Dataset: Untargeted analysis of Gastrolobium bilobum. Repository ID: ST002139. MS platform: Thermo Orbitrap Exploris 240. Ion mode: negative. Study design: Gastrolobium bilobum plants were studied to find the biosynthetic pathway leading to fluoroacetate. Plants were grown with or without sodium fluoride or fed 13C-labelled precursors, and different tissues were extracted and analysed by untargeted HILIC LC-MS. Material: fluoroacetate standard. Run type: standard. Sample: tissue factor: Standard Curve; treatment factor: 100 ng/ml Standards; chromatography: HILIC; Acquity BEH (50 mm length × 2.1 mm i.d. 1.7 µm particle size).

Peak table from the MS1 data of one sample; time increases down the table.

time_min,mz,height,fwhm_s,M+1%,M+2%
1.51,249.942,3.3e4,4,-,-
1.51,238.870,3.1e4,2,-,-
1.51,238.949,3.7e4,3,-,-
1.52,196.902,1.0e5,18,-,-
1.52,178.903,2.9e4,1,-,-
1.52,197.852,1.1e5,8,-,-
1.52,190.843,5.7e4,5,-,-
1.52,135.043,4.1e4,3,-,-
1.52,140.986,3.4e4,11,-,-
1.52,96.020,3.3e4,4,-,-
1.52,121.039,3.1e4,1,-,-
1.52,70.946,2.7e4,4,-,-
1.52,122.023,2.4e4,1,-,-
1.52,143.952,2.4e4,1,-,-
1.52,161.842,2.7e4,1,-,-
1.52,366.887,2.4e4,1,-,-
1.52,195.906,1.9e5,22,-,-
1.52,313.931,1.6e5,10,-,-
1.52,245.984,9.1e4,19,-,-
1.52,190.861,2.9e4,1,-,-
1.52,199.007,2.9e4,3,-,-
1.52,196.853,2.8e4,1,-,-
1.53,192.929,6.6e4,9,-,-
1.53,332.849,3.9e4,1,-,-
1.53,229.001,3.8e4,1,-,-
1.53,322.893,2.6e4,1,-,-
1.53,170.828,2.5e4,3,-,-
1.53,278.001,1.5e5,14,-,-
1.53,201.848,2.7e4,2,-,-
1.53,275.888,3.5e4,6,-,-
1.53,292.857,4.1e4,5,-,-
1.53,237.871,3.8e4,1,-,-
1.53,294.982,2.9e4,1,-,-
1.53,196.994,2.9e4,4,-,-
1.53,119.908,2.4e4,1,-,-
1.53,227.060,5.4e4,4,-,-
1.53,274.891,5.3e4,7,-,-
1.53,203.937,4.4e4,8,-,-
1.53,110.899,3.2e4,3,-,-
1.53,285.908,3.2e4,3,-,-
1.53,184.993,2.4e4,1,-,-
1.54,334.102,1.3e5,1,-,-
1.54,189.932,4.8e4,1,-,-
1.54,317.112,3.3e4,4,-,-
1.54,147.019,2.6e4,3,-,-
1.54,315.938,6.6e4,5,-,-
1.54,309.080,4.1e4,1,-,-
1.54,145.051,3.7e4,8,-,-
1.54,319.827,2.4e4,1,-,-
1.54,307.083,1.5e5,1,-,-
1.54,271.106,7.3e4,1,-,-
1.54,102.949,3.3e4,2,-,-
1.54,289.908,3.3e4,1,-,-
1.54,273.891,1.8e5,10,-,-
1.54,299.820,6.7e4,5,-,-
1.54,137.987,3.9e4,5,-,-
1.54,80.002,3.6e4,1,-,-
1.54,175.942,2.8e4,2,-,-
1.54,121.039,2.8e4,1,-,-
1.54,270.889,2.6e4,1,-,-
1.54,170.997,2.4e4,1,-,-
1.55,325.862,5.9e4,9,-,-
1.55,297.869,2.8e4,2,-,-
1.55,220.960,2.8e4,2,-,-
1.55,342.877,3.9e4,7,-,-
1.55,343.140,3.4e4,2,-,-
1.55,339.838,3.4e4,6,-,-
1.55,257.857,3.0e4,2,-,-
1.55,115.004,2.6e4,1,-,-
1.55,255.880,7.9e4,11,-,-
1.55,174.956,7.4e4,6,-,-
1.55,223.908,6.6e4,2,-,-
1.55,328.998,3.6e4,4,-,-
1.55,116.926,3.4e4,2,-,-
1.55,332.849,2.8e4,2,-,-
1.55,211.885,2.6e4,3,-,-
1.55,117.019,5.0e4,1,-,-
1.55,157.931,3.8e4,7,-,-
1.55,196.853,2.9e4,4,-,-
1.55,177.913,2.6e4,1,-,-
1.56,275.879,4.3e4,6,-,-
1.56,188.933,4.0e4,5,-,-
1.56,68.996,8.5e4,2,-,-
1.56,186.934,3.6e4,7,-,-
1.56,132.900,3.4e4,5,-,-
1.56,161.842,4.4e4,2,-,-
1.56,179.903,3.8e4,9,-,-
1.56,199.805,3.5e4,3,-,-
1.56,229.874,4.0e4,1,-,-
1.56,367.907,3.7e4,3,-,-
1.56,321.904,3.3e4,3,-,-
1.56,229.001,3.1e4,1,-,-
1.56,102.938,2.7e4,2,-,-
1.57,213.016,3.2e4,4,-,-
1.57,315.893,3.7e4,14,-,-
1.57,238.870,3.4e4,3,-,-
1.57,221.842,3.4e4,3,-,-
1.57,145.027,2.8e4,1,-,-
1.57,101.981,2.5e4,1,-,-
1.57,197.890,4.8e4,12,-,-
